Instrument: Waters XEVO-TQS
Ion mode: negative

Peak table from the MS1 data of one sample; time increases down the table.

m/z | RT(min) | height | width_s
166.386 | 3.60 | 3.0e6 | 13
250.061 | 3.60 | 3.0e6 | 13
450.750 | 3.60 | 2.9e6 | 13
122.211 | 3.60 | 2.7e6 | 11
249.740 | 3.60 | 2.6e6 | 8
256.334 | 3.60 | 2.6e6 | 29
264.849 | 3.60 | 2.4e6 | 13
121.762 | 3.60 | 2.3e6 | 11
478.851 | 3.60 | 2.0e6 | 50
283.990 | 3.60 | 1.7e6 | 74
283.734 | 3.60 | 1.5e6 | 47
256.462 | 3.60 | 1.4e6 | 40
576.020 | 3.60 | 9.3e5 | 11
254.926 | 3.65 | 8.1e6 | 58
449.917 | 3.65 | 7.0e6 | 50
283.158 | 3.65 | 6.6e6 | 92
283.030 | 3.65 | 6.6e6 | 95
450.237 | 3.65 | 6.1e6 | 37
478.019 | 3.65 | 5.4e6 | 40
283.094 | 3.65 | 5.0e6 | 100
478.531 | 3.65 | 4.9e6 | 40
478.147 | 3.65 | 4.4e6 | 82
478.595 | 3.65 | 4.3e6 | 29
450.686 | 3.65 | 4.3e6 | 24
451.582 | 3.65 | 4.2e6 | 24
95.000 | 3.65 | 2.6e6 | 13
479.299 | 3.65 | 2.5e6 | 37
122.275 | 3.65 | 2.2e6 | 11
283.670 | 3.65 | 2.0e6 | 74
134.823 | 3.65 | 1.7e6 | 13
134.695 | 3.65 | 1.4e6 | 42
281.237 | 3.65 | 1.3e6 | 24
227.206 | 3.65 | 1.1e6 | 16
134.503 | 3.65 | 1.1e6 | 26
264.657 | 3.65 | 1.1e6 | 24
196.988 | 3.65 | 1.0e6 | 24
254.798 | 3.69 | 7.5e6 | 55
450.173 | 3.69 | 6.9e6 | 24
450.109 | 3.69 | 6.9e6 | 26
449.853 | 3.69 | 6.0e6 | 34
478.211 | 3.69 | 5.8e6 | 34
450.622 | 3.69 | 5.7e6 | 16
449.981 | 3.69 | 5.6e6 | 37
478.339 | 3.69 | 5.6e6 | 90
478.403 | 3.69 | 5.5e6 | 37
477.955 | 3.69 | 4.8e6 | 40
477.827 | 3.69 | 4.0e6 | 26
117.025 | 3.69 | 4.0e6 | 18
116.833 | 3.69 | 3.7e6 | 34
449.661 | 3.69 | 3.7e6 | 26
137.000 | 3.69 | 3.6e6 | 16
95.064 | 3.69 | 3.3e6 | 16
95.192 | 3.69 | 2.9e6 | 21
116.448 | 3.69 | 2.7e6 | 29
478.979 | 3.69 | 2.7e6 | 24
94.936 | 3.69 | 2.5e6 | 24
479.363 | 3.69 | 2.5e6 | 66
478.659 | 3.69 | 2.4e6 | 50
576.404 | 3.69 | 2.3e6 | 16
479.235 | 3.69 | 2.3e6 | 105
94.744 | 3.69 | 2.2e6 | 34
479.555 | 3.69 | 1.8e6 | 13
325.345 | 3.69 | 1.7e6 | 29
284.118 | 3.69 | 1.6e6 | 82
227.014 | 3.69 | 1.4e6 | 18
135.783 | 3.69 | 1.4e6 | 37
134.951 | 3.69 | 1.3e6 | 21
479.683 | 3.69 | 1.2e6 | 16
266.897 | 3.69 | 1.2e6 | 26
76.753 | 3.69 | 1.1e6 | 21
477.891 | 3.73 | 7.3e6 | 21
450.045 | 3.73 | 6.1e6 | 53
254.734 | 3.73 | 5.7e6 | 34
283.286 | 3.73 | 5.2e6 | 100
478.083 | 3.73 | 4.9e6 | 82
254.670 | 3.73 | 4.1e6 | 92
449.725 | 3.73 | 3.9e6 | 76
114.912 | 3.73 | 3.9e6 | 82
451.390 | 3.73 | 3.6e6 | 37
94.808 | 3.73 | 3.1e6 | 18
478.723 | 3.73 | 3.1e6 | 24
116.576 | 3.73 | 2.9e6 | 21
477.699 | 3.73 | 2.8e6 | 40
451.518 | 3.73 | 2.3e6 | 45
94.616 | 3.73 | 2.1e6 | 21
479.491 | 3.73 | 2.1e6 | 61
284.438 | 3.73 | 2.0e6 | 34
116.512 | 3.73 | 2.0e6 | 58
265.105 | 3.73 | 1.8e6 | 21
94.552 | 3.73 | 1.8e6 | 16
95.128 | 3.73 | 1.7e6 | 42
498.567 | 3.73 | 1.6e6 | 40
227.078 | 3.73 | 1.5e6 | 18
136.552 | 3.73 | 1.2e6 | 26
114.336 | 3.73 | 1.1e6 | 11
255.118 | 3.78 | 8.5e6 | 45
450.494 | 3.78 | 6.6e6 | 26
61.707 | 3.78 | 5.4e6 | 40
282.774 | 3.78 | 4.4e6 | 42
114.976 | 3.78 | 3.9e6 | 37
114.464 | 3.78 | 3.5e6 | 11
451.326 | 3.78 | 3.3e6 | 29
255.694 | 3.78 | 3.0e6 | 8
146.667 | 3.78 | 2.8e6 | 16
117.089 | 3.78 | 2.8e6 | 97
94.872 | 3.78 | 2.2e6 | 34
119.265 | 3.78 | 2.0e6 | 13
95.256 | 3.78 | 1.9e6 | 16
449.597 | 3.78 | 1.9e6 | 34
118.945 | 3.78 | 1.9e6 | 26
58.378 | 3.78 | 1.3e6 | 13
253.133 | 3.78 | 1.2e6 | 29
632.220 | 3.78 | 9.4e5 | 21
254.862 | 3.82 | 7.4e6 | 105
255.054 | 3.82 | 7.2e6 | 92
61.643 | 3.82 | 6.7e6 | 37
116.961 | 3.82 | 3.0e6 | 87
283.606 | 3.82 | 2.8e6 | 55
451.454 | 3.82 | 2.8e6 | 32
115.232 | 3.82 | 2.6e6 | 87
173.044 | 3.82 | 2.3e6 | 26
118.881 | 3.82 | 1.8e6 | 50
498.439 | 3.82 | 1.7e6 | 63
135.911 | 3.82 | 1.2e6 | 26
117.281 | 3.82 | 1.2e6 | 21
118.625 | 3.87 | 3.4e6 | 24
477.763 | 3.87 | 3.3e6 | 42
94.680 | 3.87 | 3.0e6 | 18
119.137 | 3.87 | 2.7e6 | 21
172.980 | 3.87 | 2.4e6 | 13
118.753 | 3.87 | 2.1e6 | 40
477.635 | 3.87 | 1.9e6 | 53
398.835 | 3.87 | 1.8e6 | 66
451.646 | 3.87 | 1.7e6 | 26
197.116 | 3.87 | 1.7e6 | 18
118.689 | 3.87 | 1.6e6 | 37
241.034 | 3.87 | 1.6e6 | 50
398.963 | 3.87 | 1.5e6 | 29
266.833 | 3.87 | 1.4e6 | 34
297.114 | 3.87 | 1.1e6 | 18
268.754 | 3.87 | 1.0e6 | 42
181.111 | 3.87 | 7.8e5 | 21
146.603 | 3.91 | 3.1e6 | 26
119.009 | 3.91 | 2.2e6 | 37
196.860 | 3.91 | 2.1e6 | 24
172.724 | 3.91 | 1.9e6 | 29
265.041 | 3.91 | 1.7e6 | 37
146.475 | 3.91 | 1.7e6 | 26
136.232 | 3.91 | 1.5e6 | 42
160.688 | 3.91 | 1.3e6 | 32
264.785 | 3.91 | 1.1e6 | 24
60.299 | 3.91 | 8.1e5 | 21
283.222 | 3.95 | 5.7e6 | 103
478.275 | 3.95 | 5.1e6 | 40
256.078 | 3.95 | 1.6e6 | 45
284.374 | 3.95 | 1.5e6 | 13
283.350 | 4.00 | 5.2e6 | 103
61.451 | 4.00 | 3.1e6 | 29
172.660 | 4.00 | 2.0e6 | 24
180.215 | 4.00 | 1.7e6 | 29
172.916 | 4.00 | 1.5e6 | 24
325.217 | 4.00 | 1.3e6 | 37
256.398 | 4.00 | 1.2e6 | 29
117.217 | 4.04 | 2.0e6 | 108
398.899 | 4.04 | 1.6e6 | 50
59.914 | 4.04 | 1.4e6 | 18
240.970 | 4.04 | 1.2e6 | 16
253.261 | 4.04 | 8.7e5 | 11
156.847 | 4.04 | 8.7e5 | 16
61.899 | 4.08 | 5.9e6 | 82
61.515 | 4.08 | 4.2e6 | 18
399.283 | 4.08 | 1.8e6 | 37
576.212 | 4.08 | 1.8e6 | 26
136.872 | 4.08 | 1.7e6 | 37
499.079 | 4.08 | 1.1e6 | 29
62.027 | 4.13 | 7.3e6 | 37
62.155 | 4.13 | 6.2e6 | 40
146.795 | 4.13 | 3.2e6 | 16
147.115 | 4.13 | 2.7e6 | 29
136.104 | 4.13 | 2.1e6 | 29
282.582 | 4.13 | 2.1e6 | 13
179.703 | 4.13 | 1.9e6 | 63
146.539 | 4.13 | 1.9e6 | 21
119.073 | 4.13 | 1.9e6 | 69
136.808 | 4.13 | 1.7e6 | 53
61.963 | 4.17 | 6.8e6 | 37
141.353 | 4.17 | 3.2e6 | 34
498.631 | 4.17 | 1.9e6 | 53
399.411 | 4.17 | 1.3e6 | 21
141.033 | 4.22 | 1.1e7 | 42
115.040 | 4.22 | 4.5e6 | 40
174.901 | 4.22 | 2.8e6 | 16
201.150 | 4.22 | 2.2e6 | 40
498.567 | 4.22 | 1.8e6 | 16
200.701 | 4.22 | 1.7e6 | 42
499.207 | 4.22 | 1.6e6 | 34
137.064 | 4.22 | 1.5e6 | 32
178.550 | 4.26 | 1.0e7 | 45
115.104 | 4.26 | 5.6e6 | 34
150.765 | 4.26 | 5.5e6 | 13
